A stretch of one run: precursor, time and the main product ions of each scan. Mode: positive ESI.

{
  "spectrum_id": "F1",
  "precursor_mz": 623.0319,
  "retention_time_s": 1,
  "ms2": [[289.9321,61],[331.9437,108],[351.9512,87],[393.9639,209],[413.9704,134],[415.9665,133],[455.9832,186],[457.9788,55],[475.9889,209],[477.9851,344],[540.0037,892],[541.0067,96],[558.0154,300],[623.0319,999]]
}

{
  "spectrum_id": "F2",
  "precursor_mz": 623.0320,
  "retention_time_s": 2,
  "ms2": [[289.9316,70],[331.9435,119],[351.9513,83],[393.9639,230],[413.9714,135],[415.9666,131],[455.9832,197],[457.9796,62],[475.9898,226],[477.9854,347],[540.0039,911],[541.0072,108],[558.0153,320],[623.0317,999]]
}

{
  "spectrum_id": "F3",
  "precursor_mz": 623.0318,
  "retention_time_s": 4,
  "ms2": [[289.9308,67],[331.9438,106],[351.9516,86],[393.9638,207],[413.9713,129],[415.9666,133],[455.9831,187],[457.9789,61],[475.9903,201],[477.9849,339],[540.0042,886],[541.0065,101],[558.0150,307],[623.0320,999]]
}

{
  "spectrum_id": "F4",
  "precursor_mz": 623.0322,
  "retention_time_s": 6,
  "ms2": [[289.9318,64],[331.9443,102],[351.9516,81],[393.9639,203],[413.9708,135],[415.9668,116],[455.9828,178],[457.9787,50],[475.9901,204],[477.9854,352],[540.0043,896],[541.0059,93],[558.0154,293],[623.0320,999]]
}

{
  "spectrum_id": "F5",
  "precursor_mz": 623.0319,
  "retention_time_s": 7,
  "ms2": [[289.9318,69],[331.9443,120],[351.9510,94],[393.9639,212],[413.9714,142],[415.9663,138],[455.9830,186],[457.9794,55],[475.9892,198],[477.9853,357],[540.0041,909],[541.0063,103],[558.0145,317],[623.0320,999]]
}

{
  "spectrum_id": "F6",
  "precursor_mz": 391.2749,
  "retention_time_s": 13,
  "ms2": [[148.9999,999],[389.1341,105],[391.2704,205]]
}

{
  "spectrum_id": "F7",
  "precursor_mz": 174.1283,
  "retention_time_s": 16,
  "ms2": [[71.0389,40],[72.0478,216],[90.8728,539],[92.8708,178],[103.9791,52],[110.8822,46],[114.1003,999],[115.1040,69],[129.0773,42],[130.0380,76],[131.9041,166],[149.9164,70]]
}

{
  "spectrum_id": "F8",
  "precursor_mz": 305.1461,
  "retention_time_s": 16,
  "ms2": [[108.0161,24],[120.0184,50],[123.0505,37],[124.0621,102],[136.0125,25],[136.0469,29],[148.0286,51],[183.9866,42],[186.0123,43],[204.0274,57],[213.0949,42],[241.0915,38],[303.1318,24],[305.1451,999]]
}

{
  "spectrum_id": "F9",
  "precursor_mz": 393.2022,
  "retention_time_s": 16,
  "ms2": [[100.0829,10],[148.9993,123],[150.0016,11],[276.9712,10],[312.1812,14],[335.2180,29],[347.1800,14],[375.1152,21],[391.1876,19],[391.2717,13],[393.2033,999]]
}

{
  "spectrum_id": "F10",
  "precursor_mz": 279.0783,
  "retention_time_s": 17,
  "ms2": [[92.0195,247],[95.0306,44],[108.0163,605],[109.0196,37],[122.0452,81],[123.0521,39],[124.0609,999],[125.0635,62],[155.9888,438],[186.0133,282],[204.0257,558],[205.0291,43],[213.0957,187],[279.0783,123]]
}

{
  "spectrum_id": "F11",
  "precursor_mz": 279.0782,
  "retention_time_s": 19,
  "ms2": [[92.0194,265],[95.0309,56],[108.0164,644],[109.0198,40],[110.0324,41],[122.0452,85],[123.0522,42],[124.0611,999],[125.0632,64],[155.9888,374],[186.0135,246],[204.0258,469],[213.0959,180],[279.0781,90]]
}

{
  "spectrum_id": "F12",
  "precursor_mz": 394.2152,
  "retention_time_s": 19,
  "ms2": [[85.0577,34],[86.0648,28],[100.0831,999],[101.0871,67],[146.0943,115],[246.1554,81],[394.2156,185]]
}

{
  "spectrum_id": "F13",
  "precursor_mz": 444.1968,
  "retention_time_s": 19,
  "ms2": [[133.0635,59],[137.0354,59],[148.0889,999],[149.0922,126],[266.1242,31],[444.1976,102]]
}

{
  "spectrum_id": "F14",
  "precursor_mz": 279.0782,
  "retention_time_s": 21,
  "ms2": [[92.0184,236],[105.0407,183],[108.0159,557],[117.0435,109],[124.0614,999],[155.9881,457],[186.0121,238],[191.0668,126],[204.0255,681],[205.0809,106],[213.0949,297],[218.0935,114],[233.1177,145],[279.0781,226]]
}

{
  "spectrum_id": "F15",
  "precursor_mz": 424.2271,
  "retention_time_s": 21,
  "ms2": [[100.0832,292],[101.0861,40],[102.0255,52],[107.0228,68],[114.1003,280],[121.0389,93],[130.9778,45],[148.9881,52],[160.1145,36],[162.0900,999],[163.0944,62],[276.1689,202],[422.2501,85],[424.2289,352]]
}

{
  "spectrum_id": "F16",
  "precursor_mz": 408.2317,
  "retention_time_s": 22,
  "ms2": [[85.0576,34],[100.0830,999],[101.0860,63],[146.0939,160],[260.1709,53],[408.2308,153]]
}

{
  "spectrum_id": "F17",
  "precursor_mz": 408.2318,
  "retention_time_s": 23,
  "ms2": [[85.0577,27],[100.0832,999],[101.0857,60],[103.0254,23],[114.1005,21],[131.0245,22],[146.0938,150],[260.1705,58],[408.2308,167]]
}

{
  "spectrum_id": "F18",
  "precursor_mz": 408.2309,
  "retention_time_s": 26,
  "ms2": [[85.0592,22],[100.0829,999],[101.0862,70],[114.1008,118],[121.0384,45],[146.0938,100],[408.2317,294]]
}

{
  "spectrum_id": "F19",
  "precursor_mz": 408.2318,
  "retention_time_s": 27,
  "ms2": [[85.0572,53],[100.0830,999],[101.0868,60],[114.1002,85],[121.0380,34],[146.0936,102],[408.2311,165]]
}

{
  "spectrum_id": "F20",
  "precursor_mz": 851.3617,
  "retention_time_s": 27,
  "ms2": [[100.0833,999],[101.0863,99],[125.0711,20],[184.0219,45],[337.0217,47],[507.1250,59],[791.3370,25],[851.3588,795]]
}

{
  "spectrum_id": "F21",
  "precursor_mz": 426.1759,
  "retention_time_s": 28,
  "ms2": [[100.0830,514],[121.0371,48],[125.0695,104],[148.0885,999],[149.0929,37],[153.0683,83],[153.9756,54],[162.0920,63],[166.0084,133],[171.9842,130],[184.0225,278],[186.0183,39],[337.0188,59],[424.2295,53]]
}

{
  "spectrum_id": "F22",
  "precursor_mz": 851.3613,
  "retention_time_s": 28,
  "ms2": [[100.0829,999],[101.0862,66],[125.0715,24],[153.0667,35],[507.1259,38],[508.1253,26],[809.3482,23],[851.3613,472]]
}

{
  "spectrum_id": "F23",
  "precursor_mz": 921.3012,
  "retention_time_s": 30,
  "ms2": [[100.0830,999],[101.0858,83],[171.9849,24],[200.0184,39],[541.0804,33],[577.0637,44],[579.0587,28],[827.2845,28],[885.3228,458],[886.3261,233],[887.3210,231],[888.3241,111],[889.3129,27],[921.2979,526]]
}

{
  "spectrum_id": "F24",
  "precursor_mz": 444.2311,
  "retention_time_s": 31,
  "ms2": [[85.0538,28],[100.0837,93],[107.0570,23],[114.1000,999],[115.1043,80],[182.0037,30],[200.0219,32],[303.1095,980],[304.1146,123],[305.1118,44],[444.2283,81]]
}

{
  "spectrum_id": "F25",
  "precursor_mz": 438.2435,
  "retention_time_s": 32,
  "ms2": [[69.0361,68],[97.0357,61],[100.0836,114],[102.0255,72],[114.1006,559],[121.0380,384],[131.0239,82],[135.0555,57],[162.0911,105],[163.0535,118],[176.1084,881],[177.1111,104],[364.1662,87],[438.2431,999]]
}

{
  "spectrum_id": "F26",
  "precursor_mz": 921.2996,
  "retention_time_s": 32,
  "ms2": [[85.0571,22],[100.0831,999],[101.0858,63],[200.0182,36],[327.2170,23],[541.0823,29],[577.0641,29],[827.2873,21],[885.3220,357],[886.3264,176],[887.3204,177],[888.3270,62],[921.2993,383]]
}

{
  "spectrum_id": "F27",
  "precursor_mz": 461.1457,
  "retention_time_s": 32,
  "ms2": [[100.0827,999],[101.0870,50],[107.0573,178],[140.0842,61],[143.0392,57],[153.9734,72],[171.9844,206],[182.0069,463],[183.0081,49],[200.0198,443],[201.0237,63],[349.1232,52],[353.0169,195],[371.0265,54]]
}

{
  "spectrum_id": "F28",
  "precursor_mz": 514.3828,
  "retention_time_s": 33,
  "ms2": [[100.0831,95],[114.1008,999],[115.1040,93],[196.1509,155],[214.1620,31],[224.1476,110],[225.1444,26],[355.2486,132],[356.2576,32],[383.2822,127]]
}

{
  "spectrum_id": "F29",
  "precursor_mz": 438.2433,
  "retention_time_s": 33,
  "ms2": [[69.0365,49],[97.0354,83],[100.0826,93],[102.0269,53],[114.1009,684],[121.0386,376],[131.0229,146],[135.0563,71],[162.0908,107],[163.0529,153],[176.1075,890],[177.1107,93],[364.1689,90],[438.2429,999]]
}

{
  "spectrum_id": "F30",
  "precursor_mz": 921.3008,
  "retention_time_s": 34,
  "ms2": [[100.0828,999],[101.0867,69],[200.0208,21],[327.2177,35],[541.0831,26],[577.0652,30],[579.0588,51],[825.3004,21],[827.2855,24],[885.3226,430],[886.3243,191],[887.3229,160],[888.3224,85],[921.2981,397]]
}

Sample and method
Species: Moorena bouillonii
MS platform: impact HD
Study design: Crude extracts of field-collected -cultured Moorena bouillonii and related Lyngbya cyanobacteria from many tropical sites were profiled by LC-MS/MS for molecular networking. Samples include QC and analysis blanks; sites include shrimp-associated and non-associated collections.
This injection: setting: Palmyra Atoll; material: cyanobacterial biomass; extract: dichloromethane-methanol (2:1); latitude and longitude as deposited: 5.88 N, 162.10 W; shrimp association: shrimp
Title: Moorena bouillonii extracts
